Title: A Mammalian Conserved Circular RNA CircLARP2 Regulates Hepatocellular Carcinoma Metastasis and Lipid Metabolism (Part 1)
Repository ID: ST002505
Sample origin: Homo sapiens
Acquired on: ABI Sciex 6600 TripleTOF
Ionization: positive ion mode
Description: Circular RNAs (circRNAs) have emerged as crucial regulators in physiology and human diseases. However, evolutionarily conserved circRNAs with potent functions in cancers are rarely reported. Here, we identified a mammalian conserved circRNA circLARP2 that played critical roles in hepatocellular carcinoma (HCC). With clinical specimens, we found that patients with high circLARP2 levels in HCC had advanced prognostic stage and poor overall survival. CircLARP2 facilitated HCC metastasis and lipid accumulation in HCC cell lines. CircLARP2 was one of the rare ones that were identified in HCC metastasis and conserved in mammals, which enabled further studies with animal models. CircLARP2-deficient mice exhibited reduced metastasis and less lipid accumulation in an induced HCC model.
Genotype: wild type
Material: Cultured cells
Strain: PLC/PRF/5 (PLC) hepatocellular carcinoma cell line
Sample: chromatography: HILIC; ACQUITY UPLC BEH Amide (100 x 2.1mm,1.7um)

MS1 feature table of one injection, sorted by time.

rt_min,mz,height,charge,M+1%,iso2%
4.15,612.025,3.5e3,-,-,-
4.15,1095.144,2.9e3,1,52,-
4.15,231.438,2.9e3,-,-,-
4.16,726.084,2.2e4,1,35,31
4.16,118.064,1.3e4,-,-,-
4.16,523.052,8.6e3,1,26,-
4.16,512.152,5.8e3,-,-,-
4.16,132.080,5.6e3,-,-,-
4.16,527.037,4.7e3,-,-,-
4.16,318.964,3.6e3,-,-,-
4.16,521.997,3.6e3,-,-,-
4.16,119.072,3.4e3,-,-,-
4.16,241.250,3.1e3,-,-,-
4.16,765.094,3.0e3,-,-,-
4.16,725.029,2.9e3,-,-,-
4.16,115.052,2.8e3,-,-,-
4.16,245.994,2.7e3,-,-,-
4.16,130.063,2.7e3,-,-,-
4.16,468.067,2.4e3,-,-,-
4.17,168.065,2.0e4,1,10,32
4.17,222.097,1.8e4,1,10,-
4.17,144.066,1.0e4,-,-,-
4.17,144.079,1.0e4,-,-,-
4.17,463.084,7.1e3,1,22,-
4.17,621.025,4.8e3,-,-,-
4.17,844.016,4.6e3,-,-,-
4.17,746.037,4.6e3,1,51,55
4.17,785.047,4.4e3,-,-,-
4.17,413.904,4.3e3,-,-,-
4.17,297.963,3.4e3,-,-,-
4.17,395.939,3.3e3,-,-,-
4.17,467.962,3.2e3,-,-,-
4.17,96.044,3.2e3,-,-,-
4.17,679.993,3.0e3,-,-,-
4.17,547.002,3.0e3,-,-,-
4.17,130.066,2.6e3,-,-,-
4.17,566.042,2.5e3,-,-,-
4.18,378.985,8.6e3,1,15,36
4.18,298.006,8.2e3,-,-,-
4.18,126.054,6.7e3,-,-,-
4.18,738.960,6.7e3,1,29,-
4.18,368.086,4.6e3,-,-,-
4.18,777.971,4.1e3,-,-,-
4.18,838.937,3.7e3,-,-,-
4.18,196.961,3.6e3,-,-,-
4.18,1013.068,3.3e3,-,-,-
4.18,421.976,3.0e3,-,-,-
4.18,846.015,2.8e3,-,-,-
4.18,467.957,2.7e3,-,-,-
4.18,981.005,2.6e3,-,-,-
4.18,875.949,2.5e3,-,-,-
4.18,642.980,2.5e3,-,-,-
4.18,177.967,2.3e3,-,-,-
4.19,653.090,1.8e4,-,-,-
4.19,476.961,1.2e4,1,17,39
4.19,908.010,5.6e3,-,-,-
4.19,358.027,5.3e3,-,-,-
4.19,655.086,5.2e3,-,-,-
4.19,836.932,4.8e3,-,-,-
4.19,640.979,4.6e3,-,-,-
4.19,910.010,4.1e3,-,-,-
4.19,672.915,3.2e3,-,-,-
4.19,849.041,3.2e3,-,-,-
4.19,196.958,3.1e3,-,-,-
4.19,415.904,2.8e3,-,-,-
4.19,439.158,2.3e3,-,-,-
4.20,450.057,1.5e4,1,18,27
4.20,606.999,9.8e3,1,23,38
4.20,810.028,5.6e3,1,41,56
4.20,112.894,5.3e3,-,-,-
4.20,979.084,5.0e3,-,-,-
4.20,484.977,4.8e3,-,-,-
4.20,429.099,4.2e3,-,-,-
4.20,881.103,3.7e3,-,-,-
4.20,486.973,3.0e3,-,-,-
4.20,114.892,2.8e3,-,-,-
4.21,619.106,1.7e4,1,24,33
4.21,548.033,1.6e4,1,29,34
4.21,776.048,1.3e4,-,-,-
4.21,847.122,8.6e3,1,38,50
4.21,450.993,7.4e3,-,-,-
4.21,749.144,6.2e3,1,35,-
4.21,459.065,5.8e3,-,-,-
4.21,1016.168,5.7e3,-,-,-
4.21,452.991,5.6e3,-,-,-
4.21,192.038,3.6e3,-,-,-
4.21,1018.171,3.5e3,-,-,-
4.21,913.036,3.4e3,1,45,67
4.21,281.943,3.3e3,-,-,-
4.21,513.020,3.3e3,-,-,-
4.21,717.085,3.1e3,-,-,-
4.21,815.060,3.0e3,1,42,-
4.21,646.010,2.8e3,-,-,-
4.21,584.093,2.5e3,-,-,-
4.23,813.137,1.8e4,1,26,45
4.23,874.028,1.6e4,1,29,55
4.23,704.975,1.4e4,1,28,50
4.23,945.099,1.0e4,1,43,69
4.23,715.163,1.0e4,1,32,-
4.23,678.069,8.5e3,1,32,50
